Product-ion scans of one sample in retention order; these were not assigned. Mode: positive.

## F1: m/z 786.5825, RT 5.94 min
{"MZ": [184.073, 185.075, 186.077, 609.484, 703.570, 750.509, 781.556, 782.565, 786.581],
 "rel": [29, 7, 5, 4, 4, 4, 68, 27, 100]}

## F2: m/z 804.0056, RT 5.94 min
{"MZ": [184.073, 185.076, 186.078, 609.488, 703.571, 744.547, 745.554, 781.552, 782.569, 785.579, 786.581],
 "rel": [23, 6, 5, 2, 2, 4, 55, 44, 12, 7, 100]}

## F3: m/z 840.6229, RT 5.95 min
{"MZ": [184.073, 654.552, 655.556, 782.568, 832.587],
 "rel": [18, 2, 11, 100, 13]}

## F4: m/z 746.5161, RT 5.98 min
{"MZ": [184.073, 185.076, 186.078, 339.291, 385.274, 599.503, 605.491, 740.523, 744.201],
 "rel": [100, 28, 11, 3, 6, 73, 4, 33, 5]}

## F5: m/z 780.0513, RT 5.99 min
{"MZ": [184.073, 185.076, 745.558, 746.559],
 "rel": [24, 5, 5, 100]}

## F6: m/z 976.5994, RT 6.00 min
{"MZ": [184.073, 653.550, 780.557, 782.570, 838.557, 976.600],
 "rel": [11, 100, 5, 82, 21, 25]}

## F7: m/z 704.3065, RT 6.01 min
{"MZ": [161.131, 184.073, 185.075, 287.273, 369.352],
 "rel": [2, 100, 9, 2, 67]}

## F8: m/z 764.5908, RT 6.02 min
{"MZ": [184.073, 337.274, 623.501, 706.537, 744.552],
 "rel": [12, 10, 100, 20, 12]}

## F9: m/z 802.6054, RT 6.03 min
{"MZ": [184.073, 591.534, 603.533, 604.539, 635.502, 647.500, 718.538, 744.553, 770.568, 776.557, 802.598],
 "rel": [30, 20, 4, 7, 45, 8, 9, 100, 41, 84, 33]}

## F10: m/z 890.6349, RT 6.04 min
{"MZ": [184.073, 629.550, 630.553, 788.564, 832.585, 833.590, 846.591, 860.543, 890.637],
 "rel": [14, 6, 34, 3, 100, 31, 4, 12, 29]}

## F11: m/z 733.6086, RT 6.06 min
{"MZ": [184.073, 185.076, 731.239],
 "rel": [100, 28, 9]}

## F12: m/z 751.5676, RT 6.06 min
{"MZ": [184.074, 185.077, 733.560, 751.573],
 "rel": [100, 19, 76, 5]}

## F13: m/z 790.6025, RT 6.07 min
{"MZ": [184.074, 649.518, 732.554, 777.562],
 "rel": [5, 100, 29, 3]}

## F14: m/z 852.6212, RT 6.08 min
{"MZ": [184.073, 387.288, 599.500, 613.548, 653.546, 667.554, 740.527, 794.569, 798.571],
 "rel": [7, 3, 7, 2, 14, 8, 7, 100, 31]}

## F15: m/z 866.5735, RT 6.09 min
{"MZ": [184.073, 185.076, 653.549, 667.557, 794.569, 798.572, 807.572, 808.576, 852.577],
 "rel": [14, 3, 5, 3, 15, 4, 15, 100, 7]}

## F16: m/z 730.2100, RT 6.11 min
{"MZ": [184.074, 705.592],
 "rel": [51, 100]}

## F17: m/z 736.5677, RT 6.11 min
{"MZ": [184.074, 185.077, 186.078, 187.082, 705.590, 729.591, 730.532, 730.590, 734.239, 736.571],
 "rel": [37, 6, 7, 1, 46, 21, 1, 13, 2, 100]}

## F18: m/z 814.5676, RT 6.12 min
{"MZ": [184.074, 629.550, 673.518, 806.566, 814.566],
 "rel": [23, 100, 6, 10, 96]}

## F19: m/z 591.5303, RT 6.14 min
{"MZ": [163.012, 184.078, 313.211, 367.196, 367.220, 419.259, 478.328, 478.359, 591.536],
 "rel": [7, 12, 11, 100, 16, 7, 50, 19, 58]}

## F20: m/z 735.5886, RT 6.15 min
{"MZ": [184.073, 185.076, 186.078, 729.593, 732.237, 733.243, 733.555],
 "rel": [100, 33, 19, 3, 2, 2, 10]}

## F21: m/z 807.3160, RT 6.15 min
{"MZ": [86.098, 125.000, 184.073, 185.076, 734.559, 735.563, 803.570, 805.019],
 "rel": [2, 2, 100, 22, 3, 6, 3, 9]}

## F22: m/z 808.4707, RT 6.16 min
{"MZ": [184.073, 185.076, 186.078, 806.019],
 "rel": [100, 22, 7, 6]}

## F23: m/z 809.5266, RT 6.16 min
{"MZ": [184.073, 185.076, 186.077, 807.020, 807.573],
 "rel": [100, 23, 10, 4, 4]}

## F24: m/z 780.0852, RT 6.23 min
{"MZ": [184.072, 385.273, 388.260, 508.280, 631.508, 758.568, 759.571, 772.525],
 "rel": [6, 39, 15, 3, 13, 5, 6, 100]}

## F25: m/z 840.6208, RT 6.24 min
{"MZ": [184.072, 655.562, 772.524, 782.567, 840.617],
 "rel": [17, 4, 8, 100, 18]}

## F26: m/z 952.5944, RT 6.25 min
{"MZ": [184.073, 655.560, 758.567, 782.566, 840.620, 952.594],
 "rel": [18, 3, 100, 63, 11, 21]}

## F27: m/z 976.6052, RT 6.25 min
{"MZ": [184.073, 758.567, 782.567, 952.600, 976.600],
 "rel": [14, 100, 71, 18, 13]}

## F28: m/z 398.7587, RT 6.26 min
{"MZ": [86.095, 163.015, 319.193],
 "rel": [7, 24, 100]}

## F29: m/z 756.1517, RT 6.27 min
{"MZ": [163.010, 184.072, 207.104, 295.217, 313.208, 319.196, 331.215, 337.194, 337.214, 379.251, 478.330, 478.356],
 "rel": [4, 38, 5, 6, 9, 100, 3, 18, 46, 29, 76, 24]}

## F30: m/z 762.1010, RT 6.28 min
{"MZ": [184.074, 185.077, 186.078, 187.081, 759.171, 759.573, 760.575],
 "rel": [100, 39, 25, 3, 3, 3, 43]}

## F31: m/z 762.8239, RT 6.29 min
{"MZ": [184.074, 185.077, 186.078, 187.081, 760.172],
 "rel": [100, 47, 50, 12, 6]}

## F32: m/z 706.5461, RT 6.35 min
{"MZ": [184.074, 549.491, 575.511, 579.533, 605.549, 655.564, 655.620, 690.538, 706.536],
 "rel": [33, 21, 8, 60, 100, 36, 4, 34, 26]}

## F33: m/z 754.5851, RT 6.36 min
{"MZ": [184.074, 359.260, 360.263, 361.274, 362.276, 388.262, 389.265, 390.279, 391.280, 599.499, 607.508, 608.511, 613.518, 748.551, 749.535],
 "rel": [9, 5, 5, 14, 13, 9, 6, 4, 3, 2, 3, 10, 2, 27, 100]}

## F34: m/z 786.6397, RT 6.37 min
{"MZ": [86.098, 184.074, 185.077, 186.078, 749.533, 778.569, 784.109],
 "rel": [2, 100, 40, 18, 4, 7, 11]}

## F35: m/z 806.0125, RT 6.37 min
{"MZ": [184.074, 185.077, 186.079, 747.572, 785.590, 786.591],
 "rel": [84, 26, 10, 4, 3, 100]}

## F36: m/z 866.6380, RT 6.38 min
{"MZ": [184.074, 681.584, 786.592, 808.584, 820.584, 858.600, 866.633],
 "rel": [36, 5, 4, 93, 67, 100, 15]}

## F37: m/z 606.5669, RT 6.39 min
{"MZ": [313.276, 599.501],
 "rel": [18, 100]}

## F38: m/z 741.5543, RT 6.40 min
{"MZ": [313.275, 314.278, 599.503, 600.507],
 "rel": [12, 5, 51, 100]}

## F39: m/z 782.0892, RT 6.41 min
{"MZ": [184.075, 746.570],
 "rel": [85, 100]}

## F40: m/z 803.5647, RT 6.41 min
{"MZ": [166.065, 184.075, 480.345, 550.330, 605.550, 649.521, 790.574],
 "rel": [2, 100, 5, 11, 13, 23, 43]}

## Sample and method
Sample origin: Rattus norvegicus
Preparation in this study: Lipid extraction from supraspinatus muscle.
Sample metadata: time: 60 days after surgery; material: supraspinatus muscle; setting: left shoulder; health: rotator cuff tear
Study: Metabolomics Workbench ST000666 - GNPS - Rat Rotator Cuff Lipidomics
